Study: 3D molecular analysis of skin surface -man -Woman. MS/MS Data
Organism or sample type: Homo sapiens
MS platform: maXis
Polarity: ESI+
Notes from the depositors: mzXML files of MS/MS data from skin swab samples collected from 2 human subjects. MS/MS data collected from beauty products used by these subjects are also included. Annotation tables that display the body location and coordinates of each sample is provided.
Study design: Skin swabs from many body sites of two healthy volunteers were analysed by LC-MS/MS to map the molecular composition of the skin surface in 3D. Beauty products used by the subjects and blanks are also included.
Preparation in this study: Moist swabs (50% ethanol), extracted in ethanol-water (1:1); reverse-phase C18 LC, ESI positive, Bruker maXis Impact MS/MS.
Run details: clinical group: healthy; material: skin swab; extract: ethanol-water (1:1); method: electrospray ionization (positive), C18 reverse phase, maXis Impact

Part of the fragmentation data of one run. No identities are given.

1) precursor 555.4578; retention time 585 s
mz,intensity
129.9847,25
226.9604,16
243.9109,14
282.2449,14
315.0168,12
355.1023,12
359.0212,12
371.9246,13
377.9359,13
451.9112,14
511.2507,12
552.2941,13
552.6273,22
553.3568,26
553.4413,17
553.6687,12
553.9161,17
555.4578,100

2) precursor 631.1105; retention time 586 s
mz,intensity
135.0032,17
226.9434,19
255.2723,23
270.9738,12
286.9548,12
313.3198,13
315.0067,23
362.9283,15
388.8614,11
425.9018,17
430.9078,20
491.9298,16
607.4098,13
627.4791,19
628.8925,12
629.4430,13
629.4786,23
631.1132,100

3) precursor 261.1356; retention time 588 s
mz,intensity
103.1380,5
108.0808,34
108.8432,35
135.0010,45
201.0390,38
213.1316,24
248.0746,5
259.0785,100
259.1054,30
259.2112,12

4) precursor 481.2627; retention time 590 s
mz,intensity
135.0080,11
265.9640,14
270.1344,20
286.9518,11
333.1429,11
346.0254,12
348.9821,14
375.4176,11
380.8664,14
393.9644,14
411.9359,14
462.3697,11
478.1555,14
478.2208,15
479.2437,15
479.2518,11
479.3878,21
481.2557,100

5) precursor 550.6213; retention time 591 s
mz,intensity
141.0682,13
209.0407,10
270.3113,9
287.1105,13
296.3311,10
298.3469,41
343.2291,10
391.2086,10
410.7415,10
411.9201,10
412.8577,9
453.8513,10
476.5428,9
484.8941,11
544.0649,10
547.3704,10
548.6123,20
550.6279,100

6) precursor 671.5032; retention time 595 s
mz,intensity
121.1202,19
135.0048,21
146.9331,20
247.0104,20
262.9578,17
282.9914,17
430.9364,20
438.8423,17
457.3772,16
491.9003,17
525.4098,16
562.2154,15
649.0254,14
652.3911,17
668.4225,32
669.5406,16
669.9990,14
671.5116,100

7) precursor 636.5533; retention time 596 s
mz,intensity
123.0861,27
135.0035,28
226.9518,81
253.2188,38
303.1328,29
310.2844,26
325.1606,26
359.0433,34
362.9293,69
391.1850,26
430.9191,59
539.4007,29
591.8999,34
610.3920,26
633.1081,51
633.4699,35
633.7651,32
636.5588,100

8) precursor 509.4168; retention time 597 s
mz,intensity
211.1984,17
236.0683,16
243.1192,13
294.8262,18
324.9021,17
373.2309,15
392.1261,12
403.2339,14
404.9381,14
413.2661,19
456.2497,14
467.3816,12
506.8678,15
506.8926,18
507.2886,20
507.3258,40
507.9087,26
509.4148,100

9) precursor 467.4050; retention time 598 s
mz,intensity
135.0081,20
211.9886,24
226.9439,19
243.9359,21
255.1234,26
263.7682,20
264.9266,14
265.9612,15
270.9758,21
296.1193,25
379.9893,17
383.1770,15
399.3311,14
464.2547,14
464.3105,16
465.2286,15
465.4003,16
467.4051,100

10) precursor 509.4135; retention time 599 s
mz,intensity
76.8711,14
128.9635,18
135.0104,13
226.9516,17
265.9674,17
308.8383,12
309.9924,19
359.0244,17
373.3309,13
412.7000,15
495.8716,22
504.6580,18
506.3716,15
507.1108,14
507.3320,48
507.4022,19
507.7833,15
509.4145,100

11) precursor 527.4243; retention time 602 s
mz,intensity
121.0128,22
227.1614,8
238.9482,17
304.9753,15
337.2748,23
391.9177,13
394.0910,18
432.2714,8
471.2918,11
485.3760,6
497.2816,12
518.0137,15
524.3424,10
525.2405,27
525.2870,23
525.3682,24
525.8336,23
527.4229,100

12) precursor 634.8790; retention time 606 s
mz,intensity
133.9810,52
135.0057,53
218.0494,49
226.9517,100
287.1508,38
294.9286,39
309.2894,38
311.2981,41
362.9264,74
374.9359,43
411.1447,60
430.9165,91
449.2838,43
498.9070,41
632.1166,47
632.4310,44
632.9525,52
633.1177,63

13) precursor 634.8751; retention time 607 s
mz,intensity
135.0059,44
136.8341,37
158.9653,75
210.1327,32
226.9496,96
281.2463,37
294.9382,35
360.9201,43
362.9212,100
364.9274,32
430.9142,50
496.0137,42
573.1637,33
575.8444,37
581.6853,44
632.1074,41
632.3276,34
632.5027,34

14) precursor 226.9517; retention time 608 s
mz,intensity
79.0499,40
117.9501,43
126.8883,45
143.9595,69
156.0761,46
158.9664,48
161.9633,48
171.0920,100
183.0978,41
184.0253,47
185.1041,37
186.1099,47
197.1063,66
199.1168,34
203.1158,32
211.1291,34
214.0277,33
225.1146,61

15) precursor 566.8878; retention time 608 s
mz,intensity
199.1729,55
226.9512,98
227.9601,60
274.1300,46
294.9344,36
362.9248,100
363.9129,34
363.9584,34
430.9183,88
431.9160,40
475.7700,37
500.8474,35
535.4056,45
564.3737,38
564.4399,62
565.2022,34
565.3294,42
565.3647,50
